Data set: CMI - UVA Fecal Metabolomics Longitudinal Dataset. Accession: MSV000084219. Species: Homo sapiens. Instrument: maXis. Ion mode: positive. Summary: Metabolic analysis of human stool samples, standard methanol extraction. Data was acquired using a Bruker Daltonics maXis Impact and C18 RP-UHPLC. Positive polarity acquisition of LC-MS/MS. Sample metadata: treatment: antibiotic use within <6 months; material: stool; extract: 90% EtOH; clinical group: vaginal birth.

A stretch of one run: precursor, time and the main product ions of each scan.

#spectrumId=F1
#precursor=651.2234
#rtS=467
mass/charge         int
    75.0458        0.07
    81.0315        0.07
    81.0667        0.07
    87.0448        0.09
   101.0940        0.07
   108.0858        0.21
   115.0710        0.06
   117.0908        0.19
   157.1194        0.07
   166.1283        0.10
   175.1517        0.09
   176.1381        0.06
   191.1185        0.06
   232.9840        0.08
   245.8977        0.07
   273.1925        0.06
   335.0606        0.07
   337.1047        1.00
   338.1069        0.14
   439.1983        0.06
   597.2204        0.08
   633.5078        0.07

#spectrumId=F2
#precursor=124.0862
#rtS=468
mass/charge         int
    83.0609        0.06
    83.9374        0.04
    92.9527        0.11
    93.9562        0.11
   107.0574        0.07
   115.9624        0.21
   116.9711        0.12
   117.9770        0.07
   122.0822        0.04
   124.0870        1.00

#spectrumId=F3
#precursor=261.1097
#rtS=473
mass/charge         int
   109.1020        0.11
   110.9729        0.14
   119.9894        0.11
   126.9719        0.12
   133.9715        0.06
   135.0167        0.14
   137.0949        0.11
   139.9848        0.08
   150.9676        0.06
   166.9834        0.08
   169.0846        0.09
   169.1854        0.19
   176.9824        0.10
   195.8578        0.07
   208.0715        0.13
   210.8864        0.13
   220.1361        0.17
   230.0494        0.11
   243.1404        0.12
   244.0247        0.17
   250.2598        0.08
   261.1078        1.00

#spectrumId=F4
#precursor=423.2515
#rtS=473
mass/charge         int
    81.0723        0.29
    93.0689        0.43
    95.0867        0.45
   109.1010        0.35
   119.0860        0.45
   128.9822        0.28
   132.1010        0.38
   134.9837        0.29
   142.9995        0.35
   152.9987        0.38
   153.0216        0.43
   158.9937        0.46
   160.9747        0.28
   174.9909        0.69
   180.9922        0.29
   189.0049        0.42
   359.2112        0.39
   377.2195        1.00
   379.2165        0.31
   395.2291        0.81
   397.2261        0.28
   421.3461        0.28

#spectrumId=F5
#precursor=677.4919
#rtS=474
mass/charge         int
    87.0404        0.30
    91.0554        0.24
    99.0810        1.00
   101.0968        0.32
   108.0879        0.93
   115.0767        0.69
   117.0885        0.78
   123.1190        0.31
   137.1065        0.80
   166.1292        0.36
   173.0956        0.24
   175.1349        0.88
   176.1373        0.43
   204.1558        0.64
   233.1780        0.73
   243.0764        0.24
   309.2289        0.48
   337.0995        0.67
   338.1104        0.23
   365.1380        0.76
   536.5447        0.23
   675.4694        0.79

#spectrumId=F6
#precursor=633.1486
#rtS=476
mass/charge         int
   125.0974        0.13
   165.0966        0.15
   205.1124        0.13
   207.0295        0.15
   223.0622        0.33
   225.0444        0.31
   226.0447        0.14
   250.9861        0.13
   268.9845        0.19
   281.0511        0.16
   283.0525        0.17
   285.0028        0.21
   322.2341        0.13
   355.0720        0.41
   356.0665        0.20
   357.0694        0.21
   358.0677        0.18
   371.1112        0.35
   630.5366        0.13
   631.3512        0.29
   631.4990        0.29
   633.1527        1.00

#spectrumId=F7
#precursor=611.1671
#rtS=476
mass/charge         int
    91.0570        0.11
   167.0555        0.15
   207.0352        0.28
   209.0112        0.11
   223.0663        0.48
   225.0409        0.35
   227.0362        0.12
   248.9847        0.20
   250.9674        0.13
   266.9966        0.17
   281.0502        0.15
   285.0102        0.39
   299.0618        0.24
   355.0732        1.00
   356.0718        0.19
   357.0686        0.18
   359.0299        0.17
   360.0328        0.13
   371.1005        0.58
   372.1032        0.32
   373.0785        0.13
   609.3546        0.48

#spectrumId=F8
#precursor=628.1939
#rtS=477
mass/charge         int
   207.0350        0.21
   223.0614        0.63
   224.0675        0.27
   225.0441        0.83
   226.0415        0.15
   263.1565        0.14
   266.9962        0.21
   267.9968        0.26
   281.0530        0.16
   285.0081        0.25
   287.0050        0.14
   297.0851        0.18
   298.0819        0.21
   299.0634        0.60
   311.9559        0.15
   355.0704        0.89
   356.0734        0.20
   371.1028        1.00
   372.1020        0.73
   373.1055        0.25
   429.0896        0.21
   445.1187        0.14

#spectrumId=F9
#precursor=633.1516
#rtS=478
mass/charge         int
    86.0972        0.05
   123.0394        0.07
   123.0809        0.09
   135.1131        0.09
   170.1536        0.07
   184.0413        0.06
   190.8998        0.05
   195.0957        0.05
   225.0406        0.12
   225.0643        0.07
   226.0448        0.10
   277.2192        0.05
   284.0336        0.07
   285.0100        0.11
   291.1039        0.06
   299.1075        0.07
   357.0727        0.08
   371.1079        0.07
   372.1055        0.08
   373.0967        0.11
   631.4316        0.12
   633.1504        1.00

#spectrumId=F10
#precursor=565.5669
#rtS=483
mass/charge         int
   101.0602        0.05
   125.0620        0.08
   185.0762        0.05
   229.1984        0.05
   267.2794        0.05
   281.2213        0.05
   281.2955        0.19
   282.2784        0.76
   283.2817        0.32
   299.3072        0.38
   300.3104        0.15
   309.3263        0.40
   310.2656        0.06
   310.3114        1.00
   311.3149        0.18
   312.3233        0.07
   327.3371        0.58
   328.3469        0.05
   547.5446        0.04
   563.3933        0.08
   563.4432        0.05
   565.5703        0.54

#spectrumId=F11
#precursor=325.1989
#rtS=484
mass/charge         int
    81.0344        0.04
   125.1349        0.04
   139.9712        0.04
   142.0738        0.04
   149.1374        0.04
   151.1522        0.05
   153.1300        0.04
   169.0314        0.04
   192.8667        0.05
   210.8917        0.04
   212.1653        0.04
   227.2265        0.05
   235.8936        0.05
   245.8799        0.06
   261.8941        0.23
   263.1697        0.04
   263.8898        0.07
   279.9043        0.05
   281.9027        0.09
   309.1468        0.04
   323.1472        0.10
   325.1989        1.00

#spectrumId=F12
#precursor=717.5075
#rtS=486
mass/charge         int
    81.0299        0.65
    87.0425        0.26
   115.0779        0.28
   117.0912        0.93
   157.1024        0.87
   166.1306        0.26
   175.1344        0.29
   186.1262        0.66
   215.1455        0.33
   313.1795        0.26
   331.2168        0.28
   389.2502        0.90
   390.2625        0.43
   447.2939        0.64
   448.2939        0.32
   487.3269        0.27
   505.3376        1.00
   563.3832        0.54
   564.3739        0.30
   621.4256        0.79
   679.4677        0.62
   681.4707        0.26

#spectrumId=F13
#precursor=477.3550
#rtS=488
mass/charge         int
   110.1030        0.03
   119.0837        0.02
   121.1008        0.04
   122.0715        0.02
   135.0812        0.03
   165.0945        0.02
   170.1105        0.02
   175.1494        0.02
   185.0064        0.03
   201.1671        0.03
   229.0029        0.04
   271.1122        0.02
   295.2125        0.02
   305.1551        0.02
   351.4287        0.02
   375.9801        0.03
   395.7819        0.02
   399.3684        0.03
   419.2405        0.04
   435.1873        0.02
   475.3506        0.02
   477.3554        1.00

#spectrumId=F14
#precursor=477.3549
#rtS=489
mass/charge         int
    97.0644        0.04
   132.1020        0.04
   133.0837        0.04
   133.0993        0.04
   147.1162        0.04
   155.1090        0.04
   161.1359        0.04
   166.1408        0.04
   185.0816        0.06
   189.1700        0.05
   191.1778        0.04
   216.0224        0.05
   227.1739        0.05
   247.1743        0.05
   283.1836        0.04
   365.1565        0.04
   403.3663        0.04
   447.1730        0.04
   474.3145        0.04
   475.2089        0.04
   475.4030        0.05
   477.3545        1.00

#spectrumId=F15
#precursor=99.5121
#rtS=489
mass/charge         int
    78.9967        0.11
    88.0041        0.51
    97.0096        1.00
    97.1109        0.06
    98.0068        0.07

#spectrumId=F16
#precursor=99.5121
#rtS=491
mass/charge         int
    79.0012        0.11
    79.9960        0.08
    88.0048        1.00
    89.0026        0.14
    97.0112        0.25
    98.0088        0.37

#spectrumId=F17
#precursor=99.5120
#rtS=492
mass/charge         int
    76.9319        0.08
    78.9985        0.15
    79.9960        0.08
    88.0038        1.00
    88.9995        0.07
    94.0106        0.06
    97.0099        0.51
    98.0045        0.08

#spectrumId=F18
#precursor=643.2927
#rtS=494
mass/charge         int
    83.0890        0.06
    87.0435        0.07
    97.0642        0.04
   105.0438        0.04
   117.0907        0.09
   125.0031        0.04
   126.0584        0.04
   133.0480        0.04
   137.1317        0.04
   157.0894        0.05
   165.0984        0.04
   175.1003        0.04
   209.1637        0.04
   247.2293        0.04
   337.0943        0.04
   357.2820        0.07
   398.9382        0.04
   438.2776        0.05
   481.3913        0.05
   557.2913        0.04
   641.4590        0.07
   643.2954        1.00

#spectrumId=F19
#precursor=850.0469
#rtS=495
mass/charge         int
    93.0511        0.04
   155.9840        0.04
   175.9884        0.04
   185.9476        0.06
   212.9182        0.06
   227.9251        0.12
   228.9051        0.11
   236.9631        0.04
   243.9375        0.04
   245.9348        0.12
   299.9238        0.07
   337.9416        0.05
   340.9237        0.05
   451.9476        0.04
   471.9558        0.04
   523.9523        0.04
   563.9655        0.07
   655.9863        0.04
   675.9860        0.21
   808.0024        1.00
   809.0048        0.13
   850.0423        0.06

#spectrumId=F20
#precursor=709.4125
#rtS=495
mass/charge         int
   107.0849        0.08
   117.0735        0.08
   127.0359        0.07
   154.9994        0.08
   191.0447        0.07
   201.1299        0.07
   234.1531        0.07
   250.1351        0.07
   261.1103        0.07
   288.0472        0.07
   354.2850        0.06
   365.1393        0.33
   453.2397        0.10
   477.2117        0.06
   538.1525        0.07
   549.9479        0.06
   573.2430        0.06
   706.4811        0.10
   707.3939        0.23
   707.4813        0.15
   707.5873        0.06
   709.4164        1.00

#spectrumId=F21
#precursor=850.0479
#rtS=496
mass/charge         int
   180.9716        0.04
   185.9488        0.04
   197.0792        0.04
   212.9150        0.05
   226.9164        0.03
   227.9297        0.06
   228.9110        0.10
   229.9174        0.05
   236.9579        0.07
   243.9423        0.04
   244.9276        0.03
   248.9153        0.09
   339.9442        0.04
   359.9497        0.07
   564.9656        0.05
   655.9799        0.04
   675.9805        0.15
   695.9973        0.06
   808.0018        1.00
   809.0015        0.20
   809.9883        0.06
   850.0474        0.08

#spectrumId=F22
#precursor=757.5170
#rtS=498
mass/charge         int
    81.0321        0.01
    99.0801        0.02
   117.0907        0.03
   157.1056        0.02
   157.1228        0.01
   175.0397        0.02
   184.0755        0.02
   187.1079        0.01
   197.1132        0.02
   215.1477        0.03
   227.1196        0.02
   265.2670        0.01
   278.2411        0.01
   389.2519        0.01
   505.3234        0.02
   621.4124        0.02
   655.5721        0.02
   679.4639        0.02
   735.4225        0.01
   755.0209        0.01
   755.7252        0.01
   757.5181        1.00

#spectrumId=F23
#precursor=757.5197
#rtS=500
mass/charge         int
    99.0801        0.02
   101.0797        0.01
   109.1003        0.02
   117.0921        0.04
   175.1373        0.02
   184.0746        0.02
   218.1101        0.01
   279.0784        0.01
   389.2537        0.03
   447.2920        0.01
   466.2997        0.02
   475.3116        0.01
   487.3423        0.01
   505.3501        0.02
   511.4022        0.02
   550.7015        0.01
   603.4680        0.01
   619.3978        0.02
   622.4364        0.02
   679.4626        0.01
   738.5453        0.02
   757.5175        1.00

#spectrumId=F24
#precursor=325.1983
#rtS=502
mass/charge         int
    93.0683        0.16
   116.9736        0.18
   119.9650        0.10
   123.1198        0.10
   136.0870        0.09
   139.9892        0.55
   141.9822        0.15
   145.1025        0.11
   185.1282        0.13
   189.1584        0.09
   202.8730        0.10
   210.8844        0.15
   211.0750        0.09
   243.8816        0.10
   261.8905        0.29
   263.8941        0.25
   279.9042        0.24
   293.1856        0.26
   314.2259        0.10
   315.2422        0.13
   323.3266        0.12
   325.1999        1.00

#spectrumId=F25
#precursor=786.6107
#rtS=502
mass/charge         int
    99.0815        0.20
   117.0915        0.21
   119.0835        0.28
   133.1051        0.25
   159.1148        0.29
   179.1040        0.23
   184.0724        0.79
   260.2410        1.00
   278.2547        0.25
   445.1966        0.20
   570.5300        0.22
   571.5257        0.21
   588.5391        0.99
   589.5468        0.65
   604.5370        0.19
   750.5808        1.00
   750.6416        0.35
   783.5339        1.00
   783.5862        0.27
   784.2192        0.72
   784.5283        0.21
   784.5974        0.27

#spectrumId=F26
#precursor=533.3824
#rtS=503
mass/charge         int
   112.0757        0.02
   123.0428        0.02
   162.1291        0.02
   165.1705        0.02
   185.1020        0.02
   195.1398        0.02
   199.8663        0.02
   213.0789        0.03
   251.0388        0.03
   258.1544        0.02
   276.1934        0.02
   278.1955        0.03
   282.2793        0.03
   328.0581        0.02
   350.3058        0.02
   363.2123        0.02
   393.2921        0.02
   444.3786        0.02
   445.4054        0.02
   531.3668        0.07
   531.3950        0.10
   533.3820        1.00

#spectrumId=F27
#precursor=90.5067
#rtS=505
mass/charge         int
    78.9963        0.21
    88.0038        1.00
    89.0013        0.24

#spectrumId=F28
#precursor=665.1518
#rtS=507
mass/charge         int
    87.0429        0.53
    99.0795        0.26
   101.0975        0.09
   108.0840        0.18
   115.0742        0.29
   117.0917        1.00
   137.1071        0.10
   157.1199        0.28
   175.1327        0.48
   190.9998        0.10
   207.0277        0.12
   233.1714        0.41
   264.2783        0.11
   291.2206        0.12
   342.1833        0.11
   359.0218        0.22
   429.0912        0.31
   430.0332        0.10
   613.5580        0.10
   661.5246        0.11
   663.4709        0.32
   663.5480        0.16

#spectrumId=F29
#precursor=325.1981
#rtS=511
mass/charge         int
    95.0847        0.08
    97.0647        0.08
   115.9643        0.15
   118.9629        0.08
   126.9659        0.09
   131.0827        0.11
   174.8625        0.09
   189.0079        0.16
   202.8692        0.10
   220.8734        0.09
   228.8889        0.12
   230.8728        0.17
   237.8843        0.09
   243.8841        0.19
   256.8857        0.12
   259.8878        0.10
   261.8914        0.25
   263.8960        0.13
   281.9093        0.14
   284.9300        0.08
   323.1127        0.08
   325.2004        1.00

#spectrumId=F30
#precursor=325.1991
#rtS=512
mass/charge         int
    83.0082        0.05
   111.1157        0.09
   115.9630        0.09
   116.9710        0.06
   137.1293        0.05
   176.9789        0.07
   192.8720        0.13
   202.8628        0.05
   210.8838        0.10
   215.8910        0.09
   220.8659        0.07
   233.9018        0.09
   238.8794        0.07
   241.8937        0.05
   243.8764        0.08
   245.8786        0.06
   253.1309        0.05
   261.8969        0.36
   262.8975        0.06
   263.8858        0.14
   279.9174        0.13
   325.1996        1.00
